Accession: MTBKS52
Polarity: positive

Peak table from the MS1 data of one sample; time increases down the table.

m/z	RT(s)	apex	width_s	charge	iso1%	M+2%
238.944	1095	1.5e1	6	-	-	-
677.583	1095	5.1e0	3	-	-	-
139.969	1096	5.0e1	4	-	-	-
239.887	1096	6.1e0	7	-	-	-
186.965	1097	5.8e1	4	-	-	-
105.963	1097	1.2e1	3	-	-	-
138.975	1098	7.1e0	4	-	-	-
174.471	1098	5.2e0	4	-	-	-
263.867	1098	2.3e1	7	-	-	-
117.937	1098	2.1e1	3	-	-	-
163.961	1098	6.1e0	4	-	-	-
191.917	1099	6.1e0	5	-	-	-
234.945	1100	3.1e1	5	-	-	-
159.975	1100	4.4e1	4	-	-	-
200.998	1100	8.0e0	6	-	-	-
107.947	1100	6.1e0	2	-	-	-
153.951	1101	1.3e1	5	-	-	-
114.072	1103	1.3e1	6	-	-	-
140.962	1103	8.1e0	5	-	-	-
143.961	1104	2.9e1	5	-	-	-
118.941	1104	2.3e1	4	-	-	-
100.508	1104	8.1e0	11	-	-	-
262.873	1104	9.0e0	3	-	-	-
111.983	1105	1.8e1	3	-	-	-
110.022	1105	1.1e1	5	-	-	-
256.883	1105	8.1e0	4	-	-	-
111.021	1106	1.6e1	4	-	-	-
525.701	1106	3.0e0	5	-	-	-
720.559	1106	2.0e0	4	-	-	-
451.749	1106	2.0e0	3	-	-	-
143.966	1106	3.3e1	5	-	-	-
117.950	1106	2.5e1	5	-	-	-
108.970	1106	5.1e0	4	-	-	-
128.952	1107	6.2e1	6	-	-	-
235.874	1107	1.0e1	5	-	-	-
159.970	1107	3.1e1	9	-	-	-
295.857	1107	6.1e0	4	-	-	-
463.756	1107	3.0e0	5	-	-	-
133.938	1107	3.0e0	7	-	-	-
129.945	1108	4.6e0	4	-	-	-
112.959	1109	1.4e1	4	-	-	-
147.053	1109	7.1e0	4	-	-	-
258.891	1109	5.1e1	4	-	-	-
332.884	1111	3.0e0	3	-	-	-
184.991	1111	1.3e1	2	-	-	-
101.976	1111	5.1e0	5	-	-	-
418.737	1112	2.0e0	5	-	-	-
130.972	1112	7.7e1	3	-	-	-
142.966	1113	3.3e1	5	-	-	-
182.980	1113	1.6e1	7	-	-	-
102.091	1113	6.9e0	4	-	-	-
126.977	1113	4.1e0	7	-	-	-
148.980	1113	4.1e0	5	-	-	-
156.976	1114	9.1e0	7	-	-	-
211.943	1114	3.0e0	3	-	-	-
195.915	1115	9.1e0	6	-	-	-
607.625	1115	3.0e0	5	-	-	-
238.947	1115	6.6e0	5	-	-	-
124.956	1115	3.0e0	4	-	-	-
128.956	1116	5.1e1	6	-	-	-
114.071	1116	8.9e0	3	-	-	-
114.093	1116	3.3e0	4	-	-	-
246.867	1117	2.0e1	5	-	-	-
157.026	1117	5.1e0	3	-	-	-
541.706	1117	3.0e0	4	-	-	-
114.966	1118	2.0e1	4	-	-	-
420.793	1118	4.1e0	5	-	-	-
157.990	1118	4.1e0	4	-	-	-
204.948	1118	2.0e0	5	-	-	-
112.957	1119	1.1e1	5	-	-	-
118.945	1119	4.4e1	3	-	-	-
126.961	1119	8.1e0	3	-	-	-
101.964	1119	5.1e0	4	-	-	-
108.958	1119	3.0e0	6	-	-	-
368.817	1119	3.0e0	5	-	-	-
126.965	1120	8.1e0	5	-	-	-
107.952	1120	1.6e1	4	-	-	-
263.873	1120	1.5e1	4	-	-	-
118.950	1121	4.4e1	2	-	-	-
193.925	1121	2.7e1	4	-	-	-
149.958	1121	9.1e0	5	-	-	-
146.933	1121	8.2e0	3	-	-	-
111.034	1121	8.1e0	5	-	-	-
455.808	1121	2.0e0	3	-	-	-
143.964	1122	2.4e1	5	-	-	-
139.974	1122	1.9e1	5	-	-	-
508.743	1122	2.0e0	4	-	-	-
130.970	1123	4.8e1	9	-	-	-
117.939	1123	3.3e1	7	-	-	-
131.928	1123	1.1e1	5	-	-	-
145.939	1123	3.4e1	4	-	-	-
100.937	1123	1.2e1	8	-	-	-
133.929	1123	6.1e0	3	-	-	-
163.954	1124	1.3e1	5	-	-	-
102.096	1124	7.2e0	4	-	-	-
111.963	1124	5.1e0	4	-	-	-
182.970	1125	1.5e1	4	-	-	-
111.024	1125	5.1e0	6	-	-	-
305.851	1125	4.1e0	7	-	-	-
129.045	1125	4.1e0	3	-	-	-
146.942	1126	1.8e1	6	-	-	-
414.752	1126	1.0e1	3	-	-	-
111.963	1127	5.1e0	4	-	-	-
115.977	1128	5.3e0	7	-	-	-
101.940	1128	3.0e0	4	-	-	-
235.876	1129	9.1e0	4	-	-	-
117.932	1129	2.9e1	8	-	-	-
142.963	1129	1.5e1	3	-	-	-
151.951	1129	5.1e0	10	-	-	-
125.963	1129	5.1e0	2	-	-	-
139.014	1130	7.1e0	5	-	-	-
138.967	1131	4.1e0	2	-	-	-
117.938	1132	3.9e1	9	-	-	-
193.919	1132	1.2e1	7	-	-	-
184.997	1132	9.1e0	4	-	-	-
111.972	1132	8.2e0	3	-	-	-
158.964	1132	6.1e1	3	-	-	-
118.946	1132	5.7e1	14	-	-	-
149.036	1132	6.1e0	4	-	-	-
107.950	1133	2.1e1	3	-	-	-
131.959	1133	6.1e0	4	-	-	-
140.985	1133	9.6e0	4	-	-	-
135.946	1134	4.5e1	15	-	-	-
318.780	1135	3.0e0	6	-	-	-
482.702	1135	2.0e0	4	-	-	-
100.925	1136	1.1e1	6	-	-	-
130.972	1136	3.6e1	5	-	-	-
101.971	1137	5.1e0	7	-	-	-
179.079	1138	4.1e0	5	-	-	-
131.924	1139	4.1e0	3	-	-	-
147.942	1139	4.1e0	6	-	-	-
145.927	1140	3.0e1	3	-	-	-
135.950	1141	3.0e1	3	-	-	-
140.995	1141	8.1e0	4	-	-	-
158.965	1142	5.6e1	6	-	-	-
338.843	1143	5.1e0	4	-	-	-
291.873	1143	3.0e0	4	-	-	-
117.936	1143	3.7e1	5	-	-	-
119.950	1144	4.1e0	5	-	-	-
186.958	1145	2.0e1	3	-	-	-
159.969	1145	1.6e1	5	-	-	-
139.022	1145	8.4e0	9	-	-	-
143.958	1145	2.7e1	5	-	-	-
149.049	1145	1.2e1	4	-	-	-
145.932	1146	3.9e1	4	-	-	-
163.944	1147	2.2e1	7	-	-	-
100.929	1147	1.2e1	5	-	-	-
391.270	1147	5.1e0	4	-	-	-
115.079	1147	2.0e0	5	-	-	-
304.889	1148	4.1e0	5	-	-	-
146.939	1149	1.5e1	5	-	-	-
114.073	1149	8.1e0	6	-	-	-
340.864	1149	4.1e0	2	-	-	-
139.964	1149	1.1e1	6	-	-	-
353.779	1149	2.0e0	5	-	-	-
158.967	1150	6.2e1	7	-	-	-
118.944	1150	4.6e1	14	-	-	-
117.939	1150	3.6e1	4	-	-	-
163.107	1150	1.2e1	4	-	-	-
131.923	1150	3.0e0	3	-	-	-
419.799	1150	2.0e0	3	-	-	-
130.968	1150	3.8e1	16	-	-	-
135.951	1150	3.6e1	4	-	-	-
111.964	1150	7.4e0	2	-	-	-
119.942	1150	5.1e0	4	-	-	-
133.937	1150	4.1e0	4	-	-	-
103.958	1151	4.1e0	3	-	-	-
111.044	1151	8.1e0	4	-	-	-
102.129	1152	2.0e0	5	-	-	-
153.941	1153	6.1e0	6	-	-	-
142.962	1153	1.4e1	10	-	-	-
163.949	1155	1.9e1	4	-	-	-
142.966	1155	1.2e1	6	-	-	-
126.963	1155	5.1e0	4	-	-	-
193.046	1155	3.0e0	6	-	-	-
149.959	1155	1.8e1	9	-	-	-
193.930	1155	6.1e0	4	-	-	-
118.945	1156	4.8e1	17	-	-	-
140.947	1156	2.0e0	4	-	-	-
108.919	1157	2.0e0	4	-	-	-
263.861	1158	9.1e0	5	-	-	-
157.033	1158	6.1e0	9	-	-	-
145.933	1158	4.2e1	12	-	-	-
135.947	1158	3.4e1	11	-	-	-
107.957	1158	2.6e1	7	-	-	-
186.958	1158	2.4e1	3	-	-	-
139.960	1158	1.5e1	8	-	-	-
117.937	1159	3.9e1	9	-	-	-
184.981	1159	6.8e0	2	-	-	-
128.956	1159	3.6e1	5	-	-	-
163.938	1160	1.5e1	4	-	-	-
114.076	1160	9.6e0	4	-	-	-
153.955	1160	8.1e0	3	-	-	-
137.963	1160	3.0e0	4	-	-	-
156.991	1160	3.0e0	3	-	-	-
109.965	1160	3.0e0	4	-	-	-
126.973	1161	5.8e0	8	-	-	-
258.884	1162	9.1e0	4	-	-	-
137.103	1162	2.0e0	6	-	-	-
143.961	1162	2.7e1	12	-	-	-
163.948	1162	1.9e1	4	-	-	-
128.951	1163	4.3e1	7	-	-	-
114.085	1164	5.1e0	4	-	-	-
101.971	1164	5.1e0	5	-	-	-
108.958	1164	3.0e0	5	-	-	-
116.958	1165	4.1e0	4	-	-	-
139.969	1165	1.0e1	2	-	-	-
193.905	1166	5.1e0	4	-	-	-
107.072	1166	5.1e0	3	-	-	-
114.962	1167	1.0e1	2	-	-	-
149.043	1167	1.0e1	4	-	-	-
171.149	1168	4.1e0	3	-	-	-
